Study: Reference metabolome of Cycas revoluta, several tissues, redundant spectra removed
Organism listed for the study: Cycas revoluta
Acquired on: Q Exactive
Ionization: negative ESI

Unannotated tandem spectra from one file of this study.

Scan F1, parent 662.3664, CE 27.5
|m/z|abundance|
|:-:|:-:|
|59.0138|1000|
|141.0170|471|
|281.2490|74|

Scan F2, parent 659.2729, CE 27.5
|m/z|abundance|
|:-:|:-:|
|68.9958|31|
|134.0606|41|
|148.0767|35|
|161.0478|35|
|169.1228|38|
|186.1283|31|
|209.1189|34|
|213.0669|31|
|213.1024|28|
|227.0824|87|
|227.1187|114|
|229.0980|46|
|229.1344|119|
|241.0982|132|
|253.0986|197|
|255.0791|33|
|255.1134|99|
|256.1215|39|
|257.0923|75|
|257.1298|74|
|267.1136|36|
|268.1215|120|
|269.1293|92|
|271.1104|29|
|271.1446|45|
|273.0879|33|
|283.1100|75|
|285.1240|81|
|293.0923|29|
|297.0851|34|
|315.0988|79|
|482.1584|43|
|511.1971|162|
|597.2418|30|
|629.2609|40|
|659.2719|1000|

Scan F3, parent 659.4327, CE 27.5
|m/z|abundance|
|:-:|:-:|
|59.0138|1000|

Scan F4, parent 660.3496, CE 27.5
|m/z|abundance|
|:-:|:-:|
|59.0138|1000|
|141.0171|400|
|279.2329|55|

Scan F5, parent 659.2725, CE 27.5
|m/z|abundance|
|:-:|:-:|
|99.9258|99|
|116.9286|1000|
|117.9286|48|
|227.1181|42|
|229.1349|77|
|241.0986|45|
|294.1005|44|
|541.1152|44|
|659.2730|254|

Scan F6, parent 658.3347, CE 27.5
|m/z|abundance|
|:-:|:-:|
|59.0138|1000|
|141.0170|407|
|277.2159|49|

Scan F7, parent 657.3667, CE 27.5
|m/z|abundance|
|:-:|:-:|
|85.0297|49|
|122.0375|81|
|162.0689|355|
|163.0765|135|
|171.1027|68|
|174.0691|98|
|175.0764|203|
|176.0477|69|
|177.0556|47|
|194.0586|51|
|211.1341|145|
|212.1376|76|
|229.1458|94|
|230.1481|54|
|299.1291|296|
|311.1298|186|
|327.2179|426|
|328.2214|316|
|329.1399|1000|
|329.2230|163|

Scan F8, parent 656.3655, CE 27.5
|m/z|abundance|
|:-:|:-:|
|61.9883|1000|

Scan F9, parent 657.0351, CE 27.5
|m/z|abundance|
|:-:|:-:|
|99.9258|83|
|116.9286|1000|
|539.0979|60|

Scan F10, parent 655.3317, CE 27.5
|m/z|abundance|
|:-:|:-:|
|59.0138|1000|
|141.0170|360|

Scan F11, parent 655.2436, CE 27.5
|m/z|abundance|
|:-:|:-:|
|99.9258|103|
|116.9285|1000|

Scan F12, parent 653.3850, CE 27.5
|m/z|abundance|
|:-:|:-:|
|78.9591|1000|
|92.1009|42|
|152.9959|93|
|209.1186|208|
|255.2329|105|
|291.1966|212|
|307.1908|229|
|309.2076|704|
|325.2014|153|
|447.1342|71|
|617.4077|96|

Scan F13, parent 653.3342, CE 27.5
|m/z|abundance|
|:-:|:-:|
|261.1862|52|
|279.1965|138|
|325.2023|1000|
|326.2065|175|
|327.2096|64|

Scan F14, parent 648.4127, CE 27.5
|m/z|abundance|
|:-:|:-:|
|61.9884|1000|

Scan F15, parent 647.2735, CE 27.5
|m/z|abundance|
|:-:|:-:|
|122.0611|248|
|161.0485|95|
|186.1289|82|
|211.0880|78|
|213.0675|124|
|213.1030|105|
|220.0617|244|
|227.0833|288|
|227.1185|221|
|228.0912|134|
|229.0995|126|
|229.1346|517|
|241.0984|341|
|251.0841|90|
|253.0989|274|
|255.1141|201|
|256.1223|136|
|257.0939|125|
|257.1286|117|
|259.1449|229|
|265.0628|79|
|265.0990|167|
|267.1138|210|
|268.1219|190|
|269.1295|116|
|279.0779|252|
|283.1076|122|
|285.1245|160|
|293.0936|222|
|294.1012|316|
|297.0884|233|
|311.1043|143|
|315.0982|151|
|387.1204|301|
|388.1275|140|
|647.2743|1000|

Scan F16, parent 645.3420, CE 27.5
|m/z|abundance|
|:-:|:-:|
|61.9885|1000|
|110.1399|223|
|112.1323|222|
|131.9345|278|
|183.0436|245|
|209.1181|304|
|211.1352|536|
|454.3158|297|
|516.9985|266|
|645.3371|378|

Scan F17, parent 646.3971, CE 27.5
|m/z|abundance|
|:-:|:-:|
|61.9883|1000|

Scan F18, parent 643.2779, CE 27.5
|m/z|abundance|
|:-:|:-:|
|148.0774|136|
|162.0561|93|
|204.0660|70|
|212.0591|122|
|225.0672|103|
|237.1028|82|
|239.0827|159|
|240.0911|88|
|251.0828|61|
|252.1270|65|
|253.0617|242|
|253.0984|228|
|255.1136|69|
|265.0607|48|
|266.0695|64|
|267.0773|245|
|267.1135|108|
|268.0850|134|
|268.1209|114|
|269.1296|97|
|271.1455|176|
|279.0777|74|
|280.0853|204|
|281.0934|410|
|295.1090|564|
|296.1171|365|
|297.1236|140|
|299.1032|61|
|327.1341|91|
|328.1073|102|
|339.0980|74|
|340.1061|59|
|371.1246|72|
|567.2621|201|
|611.2520|1000|
|643.2781|224|

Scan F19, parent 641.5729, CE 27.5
|m/z|abundance|
|:-:|:-:|
|283.2645|1000|

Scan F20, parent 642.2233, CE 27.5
|m/z|abundance|
|:-:|:-:|
|120.0125|1000|
|521.2011|52|

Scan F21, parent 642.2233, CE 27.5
|m/z|abundance|
|:-:|:-:|
|120.0125|1000|
|521.2011|52|

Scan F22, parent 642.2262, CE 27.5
|m/z|abundance|
|:-:|:-:|
|61.9883|1000|

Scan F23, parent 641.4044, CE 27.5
|m/z|abundance|
|:-:|:-:|
|93.0348|40|
|163.1130|44|
|165.1291|57|
|181.1234|40|
|223.1339|40|
|247.2066|69|
|248.1021|67|
|291.1967|507|
|309.2075|471|
|313.1790|329|
|331.1893|1000|
|641.4040|70|

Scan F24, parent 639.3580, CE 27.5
|m/z|abundance|
|:-:|:-:|
|99.9259|674|
|115.9208|545|
|116.9286|1000|
|621.3481|130|
|639.3575|745|

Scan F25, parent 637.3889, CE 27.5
|m/z|abundance|
|:-:|:-:|
|61.9883|97|
|155.1079|48|
|165.1283|128|
|247.2064|153|
|283.2637|47|
|291.1968|1000|
|309.2073|838|
|327.2165|207|

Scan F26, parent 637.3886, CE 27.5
|m/z|abundance|
|:-:|:-:|
|247.2052|51|
|291.1967|400|
|309.2076|1000|
|583.4016|86|
|601.4125|97|

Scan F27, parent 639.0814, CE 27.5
|m/z|abundance|
|:-:|:-:|
|96.9600|1000|

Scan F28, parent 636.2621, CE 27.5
|m/z|abundance|
|:-:|:-:|
|99.9256|82|
|116.9286|1000|
|116.9722|65|

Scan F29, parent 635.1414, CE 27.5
|m/z|abundance|
|:-:|:-:|
|59.0138|1000|

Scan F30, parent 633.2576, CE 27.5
|m/z|abundance|
|:-:|:-:|
|59.0138|142|
|61.9882|61|
|120.0451|58|
|136.0763|186|
|148.0406|386|
|149.0487|119|
|150.0562|428|
|161.0480|130|
|164.0349|100|
|173.0356|159|
|174.0434|438|
|175.0510|148|
|175.0643|84|
|187.0634|71|
|189.0673|259|
|190.0746|471|
|202.0722|50|
|214.1115|84|
|215.0828|90|
|215.1197|147|
|217.0993|68|
|231.0777|285|
|232.0856|590|
|233.0943|125|
|241.0985|464|
|243.0771|80|
|244.0826|170|
|259.1089|95|
|285.0887|117|
|286.0972|121|
|303.0997|179|
|315.1355|103|
|398.1725|243|
|452.1845|172|
|470.1938|1000|
|633.2574|374|

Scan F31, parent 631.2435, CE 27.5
|m/z|abundance|
|:-:|:-:|
|99.9258|101|
|116.9286|1000|
|116.9725|46|

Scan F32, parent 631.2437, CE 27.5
|m/z|abundance|
|:-:|:-:|
|99.9259|101|
|116.9286|1000|
|116.9724|46|

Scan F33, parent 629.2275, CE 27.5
|m/z|abundance|
|:-:|:-:|
|99.9259|84|
|116.9286|1000|

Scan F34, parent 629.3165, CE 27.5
|m/z|abundance|
|:-:|:-:|
|59.0139|1000|
|141.0171|371|

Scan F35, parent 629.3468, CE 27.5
|m/z|abundance|
|:-:|:-:|
|59.0138|1000|
|141.0170|390|

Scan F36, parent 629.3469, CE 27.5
|m/z|abundance|
|:-:|:-:|
|114.9340|791|
|125.0054|672|
|130.0879|706|
|203.0424|679|
|214.1646|825|
|309.2089|1000|
|344.9002|766|

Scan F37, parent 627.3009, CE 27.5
|m/z|abundance|
|:-:|:-:|
|59.0138|1000|
|141.0171|358|

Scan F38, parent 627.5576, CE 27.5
|m/z|abundance|
|:-:|:-:|
|269.2488|1000|

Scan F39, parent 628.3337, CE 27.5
|m/z|abundance|
|:-:|:-:|
|61.9883|1000|

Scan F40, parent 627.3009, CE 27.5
|m/z|abundance|
|:-:|:-:|
|59.0138|1000|
|141.0170|328|
